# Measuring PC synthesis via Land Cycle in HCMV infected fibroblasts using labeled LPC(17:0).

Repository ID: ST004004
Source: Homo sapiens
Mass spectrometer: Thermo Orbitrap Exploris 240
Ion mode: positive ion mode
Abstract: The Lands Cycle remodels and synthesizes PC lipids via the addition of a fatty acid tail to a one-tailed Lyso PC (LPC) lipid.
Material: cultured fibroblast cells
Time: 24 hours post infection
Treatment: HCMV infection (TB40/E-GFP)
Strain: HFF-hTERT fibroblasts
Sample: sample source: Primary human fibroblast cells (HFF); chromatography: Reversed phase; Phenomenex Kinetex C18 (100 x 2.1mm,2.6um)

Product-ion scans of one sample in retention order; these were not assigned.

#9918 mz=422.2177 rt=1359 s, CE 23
73.927 55
111.104 48
155.015 47
189.130 50
202.089 100
228.966 61
253.132 47
258.894 45
363.790 65
403.961 50

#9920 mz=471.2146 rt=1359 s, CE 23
88.036 15
170.796 12
187.847 15
202.089 22
228.962 19
322.756 13
471.215 100

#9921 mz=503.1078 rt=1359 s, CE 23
59.965 25
60.896 25
61.907 28
86.928 27
134.834 31
149.045 38
212.889 26
228.964 29
281.050 33
299.062 100
344.977 32
359.029 33
415.036 71
417.201 26

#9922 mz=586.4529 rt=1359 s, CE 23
72.021 44
117.988 45
202.090 100
533.570 46
541.491 42

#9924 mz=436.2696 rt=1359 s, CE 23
65.059 84
67.928 86
68.007 80
98.968 75
104.952 94
166.965 79
186.155 83
284.915 100
411.318 100

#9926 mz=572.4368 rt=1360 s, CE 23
88.944 79
90.014 92
145.032 85
165.131 91
195.830 97
228.960 100
232.870 83
278.253 82

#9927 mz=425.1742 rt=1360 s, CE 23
65.069 18
74.944 17
115.143 18
183.013 21
383.926 17
425.175 100

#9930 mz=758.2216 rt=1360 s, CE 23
149.045 9
164.921 6
167.056 11
184.073 6
221.085 13
225.043 12
228.963 12
239.095 21
281.050 34
295.105 10
299.062 100
341.019 12
355.070 43
359.028 31
415.036 45
429.088 49
503.107 54
758.221 10

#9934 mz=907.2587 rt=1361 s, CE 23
132.129 62
135.901 63
149.824 74
164.920 81
250.804 72
254.113 60
287.136 62
355.069 100
415.041 66
435.347 70
440.095 63
566.368 73

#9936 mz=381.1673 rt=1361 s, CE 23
176.358 3
381.167 100

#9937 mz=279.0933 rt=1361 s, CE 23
61.052 8
74.890 7
121.933 8
255.823 7
279.093 100

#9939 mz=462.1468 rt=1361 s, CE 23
55.975 77
77.063 83
228.965 100
331.074 86
401.995 75

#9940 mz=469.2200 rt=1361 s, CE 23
84.117 15
206.013 15
315.848 14
397.899 17
407.129 20
449.203 14
460.220 16
469.221 100

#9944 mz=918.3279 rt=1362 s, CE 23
139.818 89
161.992 88
215.779 85
260.993 94
509.344 95
833.782 100

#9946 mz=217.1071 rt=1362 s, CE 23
48.957 25
94.078 24
103.970 23
130.997 26
155.070 27
217.107 100

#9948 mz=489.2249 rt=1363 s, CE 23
58.086 4
87.005 3
115.141 4
124.126 4
154.966 4
228.965 4
302.957 4
439.823 4
489.225 100

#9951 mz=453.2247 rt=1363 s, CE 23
68.987 13
138.953 15
147.016 14
187.910 15
337.289 14
448.855 15
453.225 100

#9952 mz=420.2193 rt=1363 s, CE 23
62.064 87
78.926 90
89.957 100
153.886 80
246.894 76

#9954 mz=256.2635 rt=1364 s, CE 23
256.184 1
256.263 100

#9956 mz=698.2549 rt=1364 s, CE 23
179.035 83
202.096 95
254.081 77
295.103 84
443.123 100
643.469 81
681.121 79

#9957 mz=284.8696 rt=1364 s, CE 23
99.116 79
112.085 100
213.264 80

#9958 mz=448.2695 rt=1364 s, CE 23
72.977 92
222.135 100
252.869 88
341.903 84

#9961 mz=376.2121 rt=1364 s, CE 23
66.003 65
88.978 77
216.087 74
228.971 100
337.679 70
376.211 95

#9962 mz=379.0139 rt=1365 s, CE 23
55.079 100
60.017 83
61.999 90
100.016 80
228.016 81
344.379 84

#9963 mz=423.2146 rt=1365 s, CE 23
189.123 5
202.089 9
228.961 7
300.344 5
356.831 5
399.022 5
423.214 100

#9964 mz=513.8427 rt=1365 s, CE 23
96.903 73
105.992 75
119.110 83
150.094 76
390.044 100
478.565 94
503.414 90

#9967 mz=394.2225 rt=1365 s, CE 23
71.963 53
80.984 56
88.978 54
99.132 50
202.090 100
245.822 60
271.784 49

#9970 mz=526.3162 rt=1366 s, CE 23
63.994 20
140.036 18
202.078 100
223.825 19
364.054 20
397.337 19
436.718 20
451.907 21
502.127 23

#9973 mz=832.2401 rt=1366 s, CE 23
90.020 8
202.078 37
221.085 9
228.964 10
239.095 15
281.050 11
299.062 28
334.044 7
355.069 100
355.091 8
359.029 8
415.037 17
429.088 13
503.108 12
537.086 8
624.136 8

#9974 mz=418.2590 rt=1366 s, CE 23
53.053 17
146.927 17
202.078 100
264.737 20
269.004 20
286.140 17
312.949 20

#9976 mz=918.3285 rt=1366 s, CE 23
202.078 100
560.328 21
624.222 28
858.699 21

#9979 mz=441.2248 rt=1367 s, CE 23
177.914 2
202.077 17
228.962 3
249.254 2
315.779 3
372.893 2
441.224 100

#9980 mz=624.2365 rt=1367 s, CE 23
99.050 19
168.958 19
202.078 100
309.831 17
513.223 17

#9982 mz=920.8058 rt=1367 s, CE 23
202.078 100
424.514 17
551.755 18
855.397 17
896.064 18

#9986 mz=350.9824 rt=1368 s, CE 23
54.936 19
101.097 21
175.227 17
202.077 100

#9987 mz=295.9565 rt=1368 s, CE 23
58.960 22
79.871 25
167.082 23
202.078 100
203.085 26
209.849 21

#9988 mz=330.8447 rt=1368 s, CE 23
55.160 18
81.607 16
88.404 15
202.078 100
207.723 18
309.014 17

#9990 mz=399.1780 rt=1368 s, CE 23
94.857 1
114.057 1
114.065 1
228.967 2
348.858 2
399.177 100

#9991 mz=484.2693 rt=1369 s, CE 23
89.032 88
272.026 88
346.844 100

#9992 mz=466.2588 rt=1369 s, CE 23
54.042 40
58.023 41
59.027 40
80.077 43
84.116 41
228.966 100

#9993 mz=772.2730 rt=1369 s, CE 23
81.057 51
160.045 48
164.921 52
202.089 100
332.874 55
499.482 52
514.868 57
601.078 48
690.124 47

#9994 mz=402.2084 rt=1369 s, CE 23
50.122 87
59.791 95
103.218 88
155.817 81
280.501 95
388.702 100

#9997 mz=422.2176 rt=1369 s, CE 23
55.911 93
57.702 82
115.290 89
118.039 82
208.341 91
227.994 83
232.532 85
308.473 100

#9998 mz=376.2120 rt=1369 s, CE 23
63.205 68
73.763 83
79.518 84
85.180 78
101.695 82
104.416 77
160.834 67
197.194 84
228.961 100
255.448 73

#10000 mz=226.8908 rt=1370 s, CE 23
51.934 52
92.996 51
94.004 55
135.080 66
202.089 100
226.891 97

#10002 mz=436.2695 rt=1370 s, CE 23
97.908 86
97.942 86
185.083 100
209.083 99
213.796 83
286.814 83

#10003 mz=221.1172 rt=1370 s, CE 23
60.072 5
90.977 20
115.148 5
213.128 5
221.117 100

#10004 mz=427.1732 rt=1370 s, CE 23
53.943 15
73.893 18
73.972 17
143.948 17
176.938 22
248.300 19
278.169 16
318.011 20
427.172 100

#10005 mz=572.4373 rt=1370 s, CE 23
113.073 36
164.921 36
184.076 33
228.965 100
277.902 30
314.828 32
323.288 35
342.244 32
477.483 32
501.962 36

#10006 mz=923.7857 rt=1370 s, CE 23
300.204 10
385.181 11
403.178 10
473.723 10
560.845 11
616.109 10
923.785 100

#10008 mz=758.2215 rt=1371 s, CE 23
97.005 6
149.045 12
167.056 9
202.089 9
221.084 18
225.043 10
239.095 18
281.051 38
299.061 100
341.018 15
355.070 41
359.028 33
415.037 41
429.089 58
503.107 52
754.877 5
758.225 8

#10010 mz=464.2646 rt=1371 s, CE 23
62.973 86
73.978 94
98.941 89
137.076 75
147.162 83
182.091 91
186.140 83
228.967 100

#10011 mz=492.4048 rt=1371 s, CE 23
58.083 34
62.005 37
74.016 36
82.901 33
86.967 44
170.855 31
228.967 100
385.443 37

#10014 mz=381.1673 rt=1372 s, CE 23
54.057 4
86.115 4
117.047 4
228.967 5
245.729 3
269.143 4
296.819 4
326.661 4
355.354 4
381.167 100

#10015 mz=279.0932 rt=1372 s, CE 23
62.094 8
93.064 9
165.106 7
226.137 8
228.971 7
236.878 14
279.093 100

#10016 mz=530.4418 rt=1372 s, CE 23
69.726 100
75.940 69
77.344 80
84.841 68
103.423 70
112.192 69
165.740 69
171.811 72
261.649 81
343.804 69

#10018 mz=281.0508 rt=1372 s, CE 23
127.122 50
186.025 56
202.089 100
228.968 59
281.052 49

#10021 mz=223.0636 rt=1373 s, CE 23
55.925 20
147.898 20
160.826 19
172.098 19
181.841 19
223.063 100

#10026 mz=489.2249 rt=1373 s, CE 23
60.047 4
157.874 5
163.887 4
175.807 4
199.209 4
228.961 5
354.376 4
368.905 4
418.996 4
489.225 100

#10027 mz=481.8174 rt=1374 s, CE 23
66.929 57
82.012 53
202.090 100
228.964 87
272.853 54
277.346 59

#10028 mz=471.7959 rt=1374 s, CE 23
58.035 74
96.859 69
102.067 62
228.969 100

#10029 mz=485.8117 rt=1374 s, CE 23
61.093 47
134.840 49
154.913 50
202.090 100
422.236 55

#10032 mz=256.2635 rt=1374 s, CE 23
256.263 100

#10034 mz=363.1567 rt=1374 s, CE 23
50.051 19
159.913 14
202.090 34
224.030 14
290.907 17
321.778 17
337.669 15
363.156 100

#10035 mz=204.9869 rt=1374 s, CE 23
47.909 11
136.841 12
148.027 11
155.060 13
204.987 100

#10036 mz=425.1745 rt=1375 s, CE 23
72.099 17
93.041 23
101.921 20
286.289 17
400.467 17
425.173 100

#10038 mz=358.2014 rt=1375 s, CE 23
51.010 50
54.953 43
163.184 45
190.117 51
202.090 100
213.781 57
299.881 49

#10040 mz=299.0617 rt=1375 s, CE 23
84.103 37
179.110 44
225.128 100
231.209 45
277.865 42
288.780 39

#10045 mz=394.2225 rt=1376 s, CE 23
59.913 59
88.978 59
110.028 54
119.983 74
178.205 58
185.828 61
202.089 100
208.143 60
230.800 63
277.255 56
303.354 63
352.027 61

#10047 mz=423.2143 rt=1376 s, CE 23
102.115 5
171.806 5
171.987 5
180.013 5
202.089 9
423.214 100

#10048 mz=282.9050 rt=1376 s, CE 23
190.170 100
226.921 84
272.966 96

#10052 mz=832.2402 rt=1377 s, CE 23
149.045 10
203.085 35
221.085 19
239.095 12
281.051 11
299.062 17
302.105 8
345.672 8
355.070 100
400.664 8
429.087 15
437.435 8
503.106 12
720.125 9
746.763 8
774.306 9

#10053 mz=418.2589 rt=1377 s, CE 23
63.010 84
67.065 100
90.089 78
97.877 89
228.972 99
242.748 78

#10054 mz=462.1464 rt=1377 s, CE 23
82.050 81
96.050 82
140.122 98
174.033 82
265.219 100
273.919 83
391.711 83
397.152 80
